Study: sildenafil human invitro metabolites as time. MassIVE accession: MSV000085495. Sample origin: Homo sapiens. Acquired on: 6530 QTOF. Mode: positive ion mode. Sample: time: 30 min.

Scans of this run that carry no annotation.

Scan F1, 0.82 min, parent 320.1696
mz,intensity
100.045,100
116.918,24
128.910,23
141.961,7
142.999,7
145.909,72
148.960,40
153.045,29
161.071,19
172.043,7
190.204,8
202.912,56
204.820,29
204.896,18
210.181,7
213.189,17
214.849,64
220.910,48
256.823,29
293.351,7
301.357,7

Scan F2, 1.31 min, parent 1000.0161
mz,intensity
252.125,2
266.718,2
317.353,2
358.653,3
371.340,2
397.796,2
399.156,2
419.375,4
462.665,9
479.424,2
508.467,3
515.084,2
584.952,100
585.106,8
585.237,22
585.439,5
730.019,9
741.666,2
760.015,2
799.982,2
829.511,3
921.434,5
984.474,13
984.623,2

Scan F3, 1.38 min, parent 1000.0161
mz,intensity
139.060,11
186.043,6
251.762,5
268.281,5
293.135,6
328.983,5
351.127,5
354.395,6
378.824,5
422.803,5
428.023,5
442.040,5
455.917,6
474.961,5
514.876,6
522.817,6
535.657,8
541.844,12
558.281,5
606.625,5
665.944,5
673.081,5
705.583,22
714.436,26
719.189,5
724.520,6
749.496,5
757.888,7
813.429,5
861.633,5
917.022,5
938.047,5
951.651,35
951.705,20
958.407,5
975.192,100

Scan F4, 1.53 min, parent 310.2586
mz,intensity
106.039,35
110.099,21
112.111,93
116.082,5
116.987,23
122.058,66
128.073,13
128.122,7
130.879,35
139.089,100
139.150,7
145.081,24
150.911,9
150.943,6
152.912,27
154.044,12
165.047,9
178.023,48
178.064,12
178.131,5
178.901,41
189.150,10
193.042,64
195.876,64
196.914,15
202.922,14
211.203,5
219.800,7

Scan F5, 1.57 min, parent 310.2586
mz,intensity
101.070,9
110.060,24
110.099,7
111.097,15
112.074,42
112.112,38
113.060,19
113.099,5
118.877,21
120.078,10
122.057,100
124.079,47
132.072,3
133.063,6
133.093,4
136.923,45
137.058,4
139.086,39
140.039,11
141.092,3
146.032,26
151.081,7
153.097,10
163.143,4
164.884,10
174.915,3
176.891,9
180.159,3
190.024,11
202.907,23
205.871,8
216.864,16
220.913,16
252.160,3
254.832,14

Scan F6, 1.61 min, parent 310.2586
mz,intensity
108.078,48
110.060,26
110.092,35
112.110,100
112.895,43
114.090,14
122.058,71
124.078,22
125.886,22
125.958,78
132.964,24
139.085,92
140.083,26
140.907,8
145.889,5
149.005,25
150.904,7
150.961,7
151.084,46
151.118,15
156.891,13
160.966,35
164.031,5
164.997,39
165.077,9
166.001,30
175.048,20
184.891,5
207.124,33
301.327,6

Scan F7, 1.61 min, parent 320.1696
mz,intensity
100.058,25
109.066,83
115.016,9
115.086,17
118.090,11
123.015,6
125.054,39
129.103,26
130.924,19
148.909,13
150.915,72
156.883,8
158.052,14
162.838,8
162.867,6
170.158,27
179.027,21
179.054,12
180.919,6
184.903,72
190.875,12
202.910,100
202.979,6
205.039,72
205.125,6
213.860,27
214.861,26
219.118,31
229.070,6
244.985,7
247.064,63
262.064,8
280.168,8

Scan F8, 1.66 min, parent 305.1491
mz,intensity
100.971,20
102.054,78
103.979,33
110.959,16
111.088,100
111.891,31
114.982,76
115.978,18
125.976,50
126.979,92
128.000,60
128.996,17
129.905,25
130.875,13
130.995,51
131.948,30
131.974,11
134.888,16
140.904,29
140.996,32
143.011,58
144.924,13
145.024,17
151.053,71
153.993,14
155.004,14
157.016,47
159.017,66
165.046,27
172.861,33
172.928,45
172.964,18
174.882,11
184.901,35
186.053,11
207.032,26

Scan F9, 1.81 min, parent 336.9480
mz,intensity
109.037,19
121.052,71
121.083,27
122.054,100
138.908,22
156.892,21
175.025,21
190.143,22
197.064,22
198.925,19
204.078,19
211.012,20
220.156,19
250.073,22
261.175,19
271.080,20
271.793,20
331.343,19

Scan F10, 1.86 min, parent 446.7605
mz,intensity
174.892,26
176.892,18
185.036,2
196.881,4
203.045,3
212.851,100
213.122,2
213.238,2
214.849,30
216.852,3
234.832,20
234.877,3
250.810,11
255.734,3
256.869,3
371.307,3

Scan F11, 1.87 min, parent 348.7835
mz,intensity
106.086,7
113.024,6
141.057,10
154.140,12
160.002,7
212.845,100
214.842,7
248.140,7
277.044,7
283.089,7
284.246,6
292.293,6
299.252,13
316.896,7
338.731,6

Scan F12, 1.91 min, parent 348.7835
mz,intensity
121.094,5
128.848,5
129.069,7
156.883,5
180.784,7
208.872,7
212.849,100
213.024,7
213.876,11
214.847,73
215.105,11
240.020,6
265.029,5
302.038,12
307.128,5

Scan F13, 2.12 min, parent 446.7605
mz,intensity
156.882,4
158.884,2
174.893,14
212.850,100
214.847,33
234.834,2

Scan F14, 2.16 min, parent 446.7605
mz,intensity
156.882,2
174.893,11
212.851,100
214.850,27

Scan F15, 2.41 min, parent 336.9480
mz,intensity
100.016,13
109.028,98
109.072,11
110.074,30
111.088,100
118.063,14
118.098,12
118.922,30
121.070,38
126.086,17
127.047,13
133.987,20
145.972,11
150.945,22
152.899,77
153.902,15
160.933,35
184.922,26
198.887,12
200.912,50
207.069,22
214.869,33
220.905,13
273.832,13
275.228,12
330.682,12

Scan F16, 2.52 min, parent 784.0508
mz,intensity
134.987,15
150.054,26
160.076,15
178.085,31
204.064,18
212.846,12
216.904,17
222.071,16
242.015,10
250.090,12
288.919,13
292.817,12
302.048,18
312.045,42
312.928,32
330.060,30
330.937,100
331.029,13
331.942,18
332.931,26
339.997,93
340.998,21
341.996,14
350.003,83
351.009,17
357.026,13
358.002,41
368.014,28
407.714,10
410.902,13
437.976,47
438.979,13
447.984,28
465.981,13
631.975,18
669.036,12

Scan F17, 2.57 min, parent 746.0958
mz,intensity
108.044,21
136.061,38
137.065,2
150.054,39
151.056,3
176.996,4
178.087,5
204.066,9
221.095,3
222.076,4
276.060,6
302.041,100
303.043,17
304.050,2
312.047,10
320.053,33
321.056,2
330.057,6
400.017,12
410.022,5
428.031,6
594.014,6

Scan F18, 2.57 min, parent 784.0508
mz,intensity
122.052,14
134.983,23
137.076,15
150.054,38
160.076,15
178.084,38
204.062,67
216.899,13
222.072,19
232.081,19
242.021,11
250.089,20
298.115,12
302.042,23
312.042,29
312.923,26
320.063,15
330.058,62
330.936,100
339.997,50
350.003,78
351.013,13
357.022,22
358.005,14
359.010,14
368.015,26
399.116,11
419.963,16
437.980,36
447.979,44
465.992,19
569.147,19
570.617,11
615.044,17
631.966,24
669.062,13

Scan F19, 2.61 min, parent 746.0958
mz,intensity
108.044,13
136.061,46
137.062,3
150.055,38
151.055,3
176.994,2
178.086,7
179.088,3
204.064,13
222.075,4
232.082,2
258.049,5
276.061,8
277.067,3
284.032,4
302.041,100
303.042,15
304.049,4
312.048,8
320.052,36
321.052,5
321.092,3
330.054,2
382.003,2
398.005,4
400.017,11
410.024,7
428.033,4
477.964,3
489.990,4
508.004,4
594.019,4

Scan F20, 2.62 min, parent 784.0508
mz,intensity
150.053,9
160.075,31
174.016,19
178.083,35
204.068,11
214.063,7
214.947,7
216.902,8
222.076,16
232.078,9
250.090,16
251.102,8
274.108,10
302.041,7
312.046,30
312.930,6
313.037,10
320.052,18
330.056,27
330.936,100
339.995,55
341.996,9
350.003,55
351.004,14
352.001,10
358.008,12
368.017,15
400.142,11
428.742,6
437.972,31
447.980,18
448.971,7
465.995,10
479.978,6
570.619,7
631.946,7

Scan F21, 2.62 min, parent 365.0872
mz,intensity
102.055,6
108.048,22
110.066,11
120.951,3
122.953,3
122.974,3
136.058,100
136.113,4
157.007,2
167.075,4
167.988,4
171.011,9
175.080,7
182.956,4
186.912,11
202.904,12
217.824,4
220.905,4
231.137,3
234.230,5
250.875,5
252.091,6
270.179,2
276.234,4
332.782,20

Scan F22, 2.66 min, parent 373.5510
mz,intensity
106.028,4
108.043,37
109.048,6
119.034,7
123.049,3
124.056,2
125.070,7
136.060,100
136.927,8
137.065,11
138.048,3
147.044,2
148.040,3
148.076,3
150.052,4
152.071,2
158.078,2
176.994,3
222.069,2
258.862,5
285.036,2
320.057,4

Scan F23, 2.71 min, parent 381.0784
mz,intensity
108.043,6
108.062,5
110.070,12
110.115,4
112.108,22
121.043,17
122.083,20
122.138,4
125.063,11
135.987,4
136.061,100
136.920,10
138.934,13
141.000,4
150.053,48
178.947,8
182.916,5
202.908,37
203.073,8
206.825,5
220.929,15
231.867,18
232.767,5
232.874,6
236.847,14
242.873,9
253.159,15
262.963,4
267.021,15
277.816,9
286.781,15
322.867,7
333.825,5
346.141,4
358.948,4

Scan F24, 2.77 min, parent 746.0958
mz,intensity
108.044,16
136.061,40
137.058,3
150.054,29
151.056,7
176.992,3
178.084,5
204.064,12
222.076,3
258.050,4
276.061,10
301.052,2
302.041,100
303.044,12
304.046,2
312.048,6
320.052,36
321.053,3
400.015,14
410.018,5
428.035,5
576.003,4
594.016,4

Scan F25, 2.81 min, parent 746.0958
mz,intensity
108.045,14
136.061,43
137.062,3
150.055,36
151.055,4
176.993,6
178.086,6
204.064,11
222.077,4
258.050,2
276.061,5
284.030,2
302.041,100
303.045,16
312.046,7
320.053,31
321.055,7
398.003,2
400.016,13
410.027,5
489.989,2
507.999,2
594.014,5

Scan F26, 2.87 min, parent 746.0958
mz,intensity
108.045,11
109.048,3
136.061,43
137.060,3
150.054,33
151.058,5
162.042,2
176.993,5
178.083,5
204.063,4
221.091,2
222.074,3
258.055,5
276.061,6
301.061,2
302.041,100
303.044,14
304.046,4
312.045,6
320.052,25
321.058,5
400.013,9
410.024,7
428.029,3
429.023,3
508.001,2
594.020,4

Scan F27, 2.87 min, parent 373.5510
mz,intensity
108.044,57
109.048,6
110.062,4
117.055,3
119.033,7
122.060,5
122.981,3
123.054,3
125.069,10
136.061,100
136.129,3
136.935,5
137.063,14
148.040,2
150.054,3
159.066,6
160.074,3
166.064,2
169.906,2
172.086,2
176.070,5
176.991,3
178.071,4
190.071,2
200.915,3
204.064,7
231.860,3
232.083,2
302.034,4

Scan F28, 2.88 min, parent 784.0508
mz,intensity
130.043,21
150.054,44
174.017,22
176.011,32
178.084,84
204.066,29
205.061,17
222.068,46
243.975,14
259.949,15
284.030,18
302.033,20
312.045,86
312.927,24
321.985,19
330.059,34
330.938,100
331.058,21
332.938,21
339.983,65
340.991,25
350.005,73
357.021,21
357.999,22
368.007,45
411.969,18
437.976,57
438.975,17
447.976,26
465.989,55
467.988,20
488.904,21
515.990,14
532.775,23
561.986,18
631.953,22

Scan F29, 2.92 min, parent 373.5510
mz,intensity
108.044,30
109.044,3
119.032,10
123.059,4
134.057,2
136.060,100
136.931,4
137.063,11
148.067,3
149.000,2
178.946,3
231.862,4
282.878,2
284.020,3
320.051,3

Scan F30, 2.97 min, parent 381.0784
mz,intensity
107.055,10
108.047,49
112.109,11
125.899,6
129.134,22
136.062,41
144.044,11
150.053,30
164.956,10
173.157,7
187.103,17
195.965,6
196.983,6
198.877,14
202.901,100
215.860,6
220.918,36
221.128,6
221.873,17
232.868,21
232.941,6
236.859,19
236.912,11
250.081,17
258.149,6
268.784,10
274.926,44
277.128,7
282.882,45
286.143,11
297.287,6
304.854,6
312.042,8
323.017,9
330.841,6
374.170,6
